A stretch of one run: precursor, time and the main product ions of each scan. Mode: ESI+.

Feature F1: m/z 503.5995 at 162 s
ProductMz     Abund
===================
 244.1287     10000
 341.1821      8154
 155.0818      2300
 245.1301      2135
 229.1246      2074
 342.1773      2053
 147.0757      1848
 381.1951      1683
 424.7270      1643
 440.2248      1581

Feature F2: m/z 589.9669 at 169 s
ProductMz     Abund
===================
 244.1285     10000
 157.0990      7627
 155.0801      5093
 127.0885      4653
 185.0915      4263
 226.1149      2766
 282.1482      2649
 130.0539      2396
 380.2046      2327
 477.2719      2327

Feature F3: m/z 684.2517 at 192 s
ProductMz     Abund
===================
 411.1505     10000
 277.1530      7822
 555.2397      5239
 440.2175      5024
 279.0985      4656
 249.1605      4514
 412.1511      4075
 248.0865      3413
 136.0744      2795
 133.0631      2145

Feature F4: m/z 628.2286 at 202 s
ProductMz     Abund
===================
 185.1649     10000
 213.1603      5630
 186.1702      3513
 211.1448      3457
 166.0885      3257
 277.1188      3228
 597.1751      2172
 473.1768      2142
 342.2078      2114
 318.1513      2029

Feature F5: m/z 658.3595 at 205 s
ProductMz     Abund
===================
 279.1319     10000
 386.7208      3438
 280.1378      3179
 658.3625      2773
 481.2780      2404
 365.1393      1793
 281.1258      1571
 447.2307      1571
 519.2989      1571
 544.2802      1534

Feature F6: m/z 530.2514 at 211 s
ProductMz     Abund
===================
 263.1397     10000
 120.0820      2200
 393.1987      2086
 492.5968      1859
 504.7481      1859
 110.0722      1837
 304.1538      1746
 327.1058      1700
 365.0790      1678
 389.7101      1632

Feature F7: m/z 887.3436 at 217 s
ProductMz     Abund
===================
 316.1860     10000
 403.2208      5474
 582.2489      2004
 339.1646      1488
 245.1102      1384
 789.7135      1322
 838.3600      1322
 405.2218      1281
 661.3097      1281
 219.1370      1240

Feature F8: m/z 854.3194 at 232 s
ProductMz     Abund
===================
 229.1541     10000
 230.1593      5474
 501.2812      2131
 328.2219      2000
 854.3206      1912
 707.2198      1692
 231.1687      1626
 187.1214      1582
 182.0441      1560
 723.2378      1538

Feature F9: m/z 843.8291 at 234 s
ProductMz     Abund
===================
 229.1548     10000
 230.1568      2502
 274.0877      1017
 699.2462       580
 583.2430       554
 231.1579       495
 157.1355       489
 640.2943       482
 728.2559       476
 182.0495       463

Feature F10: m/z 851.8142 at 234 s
ProductMz     Abund
===================
 229.1549     10000
 230.1527      1647
 455.1741      1508
 802.8044      1461
 329.2268      1215
 805.3072      1123
 389.2079      1077
 808.0156      1077
 680.1788      1061
 168.0601       954

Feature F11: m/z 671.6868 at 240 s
ProductMz     Abund
===================
 263.1391     10000
 265.1393      1654
 295.1758      1497
 323.1685      1194
 264.1450      1050
 532.2699       984
 100.0413       906
 136.0765       906
 158.1323       906
 178.8983       906

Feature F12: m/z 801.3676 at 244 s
ProductMz     Abund
===================
 229.1533     10000
 279.1352      3484
 338.7961      1798
 171.1174      1753
 417.3394      1595
 528.2465      1573
 450.1687      1505
 798.3262      1483
 640.2307      1438
 655.8826      1438

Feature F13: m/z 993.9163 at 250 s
ProductMz     Abund
===================
 528.3413     10000
 310.2165      3088
 529.3424      1848
 798.3191      1807
 318.2055      1428
 358.1106      1344
 366.1434      1302
 529.2613      1302
 455.1679      1282
 993.9096      1261

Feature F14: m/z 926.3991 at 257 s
ProductMz     Abund
===================
 922.0079     10000
 923.0138      5972
 578.9536      1038
 340.6907      1008
 924.0108      1008
 307.2265       933
 318.1299       933
 411.1978       933
 921.6556       917
 161.0178       902

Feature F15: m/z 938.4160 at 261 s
ProductMz     Abund
===================
 441.3044     10000
 442.3096      1654
 311.2127      1278
 797.3337      1256
 231.1709      1235
 798.2997      1183
 584.2269      1058
 211.1421       995
 443.3144       932
 698.2629       890

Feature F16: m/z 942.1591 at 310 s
ProductMz     Abund
===================
 467.2027     10000
 566.4048      9702
 316.1017      9551
 419.0677      9106
 544.5913      8657
 869.3251      8359
 878.9050      8208
 203.0559      8062
 134.9989      7910
 520.7401      7910

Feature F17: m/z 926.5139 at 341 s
ProductMz     Abund
===================
 922.0111     10000
 923.0212      4990
 924.0093      2397
 674.9432      1490
 882.8577      1469
 693.0247      1317
 137.0742      1188
 176.0650      1188
 338.1053      1188
 229.1365      1123

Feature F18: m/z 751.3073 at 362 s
ProductMz     Abund
===================
 437.1921     10000
 438.2002      2018
 145.8231      1412
 173.0708      1357
 334.6671      1248
 338.1162      1229
 313.0588      1174
 452.0353      1119
 129.1013      1064
 216.1373      1064

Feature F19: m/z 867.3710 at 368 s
ProductMz     Abund
===================
 453.1662     10000
 454.1714      3374
 455.1611      1868
 135.0056      1077
 456.1729       925
 256.0694       745
 413.3891       718
 130.1082       602
 451.8107       602
 457.8010       583

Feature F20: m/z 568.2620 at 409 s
ProductMz     Abund
===================
 463.2179     10000
 481.2300      6992
 482.2357      3601
 568.2586      3413
 464.2250      1943
 199.1318      1754
 464.2988      1611
 509.2532      1541
 255.1100      1470
 465.2279      1470

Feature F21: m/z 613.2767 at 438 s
ProductMz     Abund
===================
 337.1028     10000
 338.1068      4561
 335.1254      3303
 301.1371      3015
 135.0059      1221
  91.0569      1185
 176.0674      1185
 262.7224      1059
 187.1053      1024
 139.0524       969

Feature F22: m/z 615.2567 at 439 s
ProductMz     Abund
===================
 337.1032     10000
 335.1269      2085
 338.1100      2085
 135.1237      1157
 204.0910      1035
 327.3613      1020
 175.0376       974
 339.1257       944
 448.1383       853
 227.1966       837

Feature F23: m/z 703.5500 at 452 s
ProductMz     Abund
===================
 184.0738     10000
 339.2915      4524
 279.2638      1941
 364.2585      1837
 268.2906      1387
 422.3293      1283
 135.0027      1248
 185.0743      1230
 180.0757      1196
 177.1639      1179

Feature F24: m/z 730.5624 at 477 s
ProductMz     Abund
===================
 184.0731     10000
 337.2710      2343
 667.4811      1118
 339.2896      1059
 544.4991       922
 557.5306       667
  48.0307       637
  98.9825       637
 479.1495       637
 390.8924       627

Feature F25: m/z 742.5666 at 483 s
ProductMz     Abund
===================
 184.0726     10000
 605.5468      7642
 603.5315      4353
 742.5641      2554
 604.5413      1896
 725.5714      1760
 726.5702      1664
 103.1207      1432
 339.2901      1257
 599.6982      1141

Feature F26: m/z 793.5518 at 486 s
ProductMz     Abund
===================
 184.0747     10000
 605.5466      3586
 606.5522      2209
 542.4854      1318
 607.5543      1279
 186.0751      1143
 185.0763      1115
 726.5607      1095
 653.5426      1027
 341.3024       950

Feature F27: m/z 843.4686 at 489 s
ProductMz     Abund
===================
 725.5533     10000
 184.0700      3247
 723.5172      2820
 666.4790      2537
 542.4947      2478
 668.4980      2279
 146.9849      2051
 752.5649      1880
  86.0941      1738
 667.5116      1738

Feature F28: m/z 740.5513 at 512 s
ProductMz     Abund
===================
 184.0726     10000
 146.9800      1644
 725.5582      1619
 666.4863      1295
 603.5330      1245
 683.4631      1021
 164.0132       947
 681.4788       934
 601.5284       872
 205.1886       859

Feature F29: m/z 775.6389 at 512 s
ProductMz     Abund
===================
 184.0730     10000
 185.0746      1721
 186.0757      1407
 339.2838      1010
 125.0018       887
 164.0053       765
 389.3087       757
 637.5518       696
 772.6290       643
 633.5842       612

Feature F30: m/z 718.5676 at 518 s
ProductMz     Abund
===================
 184.0733     10000
 577.5146      1053
 185.0766       728
 578.5169       544
 100.9798       530
 176.0591       523
 718.5734       510
 125.0019       496
 365.1618       449
  97.0653       442

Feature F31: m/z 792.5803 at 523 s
ProductMz     Abund
===================
 184.0740     10000
 605.5477      6714
 606.5536      3411
 603.5348      1469
 604.5311      1444
 185.0740      1248
 667.4778      1028
 607.5477      1019
 341.3042       938
 725.5567       815

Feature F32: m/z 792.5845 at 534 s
ProductMz     Abund
===================
 184.0739     10000
 605.5469      3750
 606.5508      2605
 792.5803      2310
 733.5120      1556
 735.5381      1152
 725.5615      1104
 185.0765      1083
 146.9821      1035
 734.5178       994

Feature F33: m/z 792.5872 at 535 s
ProductMz     Abund
===================
 184.0726     10000
 605.5486      3088
 733.5103      1931
 606.5504      1899
 792.5835      1422
 185.0755      1113
 146.9822      1099
 790.5634      1031
 609.5204       909
 186.0780       831

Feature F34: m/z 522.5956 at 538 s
ProductMz     Abund
===================
 522.5946     10000
 270.3294      1076
 174.9929       774
 239.1402       774
 241.0098       774
 180.9009       737
 192.0703       689
 341.1090       689
 473.8427       689
 147.1149       677

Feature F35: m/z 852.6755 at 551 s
ProductMz     Abund
===================
 184.0733     10000
 850.6598      1691
 725.5671      1382
 793.6069      1333
 783.5611      1317
 782.5709      1154
 790.5837      1154
 120.0697      1106
 298.0072      1073
 167.9571      1057

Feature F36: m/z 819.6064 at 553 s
ProductMz     Abund
===================
 184.0743     10000
 763.5603      1011
 816.5847      1011
 185.0796       905
 757.5111       851
 147.8513       830
 759.5311       819
 760.5208       819
 630.5431       756
 758.5161       745

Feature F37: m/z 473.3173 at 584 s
ProductMz     Abund
===================
 361.1937     10000
 305.1283      5874
 249.0666      5229
 417.2546      1788
 362.1972      1486
 306.1304      1456
 250.0676      1115
 229.1062       655
 249.0970       655
 171.0160       626

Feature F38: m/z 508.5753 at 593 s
ProductMz     Abund
===================
 508.5780     10000
 168.0395      1423
 321.1328      1367
 266.9537      1217
 477.3583      1143
 100.0771      1105
 102.0998      1105
 152.0084      1105
 227.0916      1086
 121.9219      1068

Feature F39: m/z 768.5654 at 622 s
ProductMz     Abund
===================
 184.0727     10000
 164.0090      2107
 146.9837      1010
 627.5379       988
 766.5669       901
 206.8892       869
 147.9866       782
 424.8535       739
 184.1154       717
 365.8241       684

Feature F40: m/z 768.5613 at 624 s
ProductMz     Abund
===================
 184.0752     10000
 164.0071      2079
 711.5459      1941
 233.0293      1824
 725.5392      1765
 768.5615      1765
 765.5417      1608
 202.0465      1530
 627.5209      1530
 337.1019      1392

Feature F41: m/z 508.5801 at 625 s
ProductMz     Abund
===================
 508.5747     10000
 142.9406      2314
 184.8910      1700
 256.2643      1700
 216.9190      1385
 176.0664      1307
 163.0046      1071
 158.9675      1055
 254.2806      1055
 409.3228      1039

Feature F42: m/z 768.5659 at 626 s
ProductMz     Abund
===================
 184.0740     10000
 164.0137      3662
 627.5311      1642
 195.0026      1444
 216.9242      1094
 224.0175      1094
 171.8678      1064
 281.9142      1049
 372.7435      1049
 576.4947      1033

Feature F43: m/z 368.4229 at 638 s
ProductMz     Abund
===================
 368.4212     10000
 325.3320      1593
 282.3079      1155
 184.8848      1116
 169.0717      1056
 186.9964      1036
 176.0783       996
 296.6976       956
 224.1265       916
 144.1330       897

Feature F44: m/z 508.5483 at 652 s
ProductMz     Abund
===================
 256.2665     10000
 500.1035      4920
 212.2328      4402
 229.2324      3782
 195.9994      3575
 166.9897      3521
 135.0035      3419
 284.2872      3419
 270.3063      3368
  96.9226      3108

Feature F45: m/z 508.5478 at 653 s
ProductMz     Abund
===================
 508.5444     10000
 371.1624      2057
 228.2343      1621
 340.3712      1497
 128.9521      1435
 282.3170      1435
 446.3807      1392
 155.0305      1309
  80.9460      1288
 281.1259      1268

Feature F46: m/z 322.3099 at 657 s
ProductMz     Abund
===================
 322.3114     10000
 110.0576      5054
 220.1539      2039
 227.9285      1875
 252.1406      1820
 126.1103      1766
 216.1111      1740
 214.1256      1711
 195.1602      1685
 293.9891      1631

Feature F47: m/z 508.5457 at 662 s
ProductMz     Abund
===================
 508.5461     10000
 134.9992      3051
 256.2627      2470
 228.2348      2155
 409.3702      1720
 185.8867      1574
 263.2903      1549
 111.0748      1526
 507.0278      1477
 184.8870      1429

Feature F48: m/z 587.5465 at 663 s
ProductMz     Abund
===================
 587.5499     10000
 226.9483      2322
 585.2132      1276
 140.0507       944
 106.9468       893
 273.0823       893
 229.0164       829
 158.9683       816
 276.0864       816
 489.2725       816

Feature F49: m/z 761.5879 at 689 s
ProductMz     Abund
===================
 184.0754     10000
 226.9509      3889
 252.8707      1924
 218.9172      1733
 420.9008      1522
 380.9977      1459
 196.8666      1438
 370.7922      1353
 309.8495      1332
 431.9108      1311

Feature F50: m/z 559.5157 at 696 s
ProductMz     Abund
===================
 559.5128     10000
 162.9964      2192
 226.9555      2024
 216.9227      1952
 441.1628      1831
 158.9695      1783
 281.2925      1615
 162.0447      1591
 309.1210      1519
 361.2188      1519

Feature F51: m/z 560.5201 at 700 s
ProductMz     Abund
===================
 560.5251     10000
 162.0498      2627
 558.5591      2288
 226.9489      1843
 389.8995      1759
 542.4207      1759
 208.8942      1716
 250.8767      1483
 141.0028      1420
 271.9437      1398

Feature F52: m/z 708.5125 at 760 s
ProductMz     Abund
===================
 551.3284     10000
 607.3881      9321
 663.4542      7427
 495.2660      6255
 664.4571      4851
 608.3951      4800
 552.3331      4189
 496.2665      2949
 609.3954      1639
 665.4603      1266

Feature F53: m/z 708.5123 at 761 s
ProductMz     Abund
===================
 551.3281     10000
 607.3936      9458
 663.4533      8892
 495.2628      5430
 664.4616      4854
 552.3328      3865
 608.3930      2935
 496.2694      1511
 609.3982       836
 708.5111       782

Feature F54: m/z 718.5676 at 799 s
ProductMz     Abund
===================
 184.0734     10000
 339.2928      1866
 185.0823      1180
 151.0567      1021
 136.9090       973
 644.6805       941
 237.2228       925
 294.9544       925
 312.8971       925
  82.9852       877

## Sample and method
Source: Homo sapiens
Instrument: maXis
Method: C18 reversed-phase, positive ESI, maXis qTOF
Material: sputum
Study: Cross Sectional CF Sputum Samples
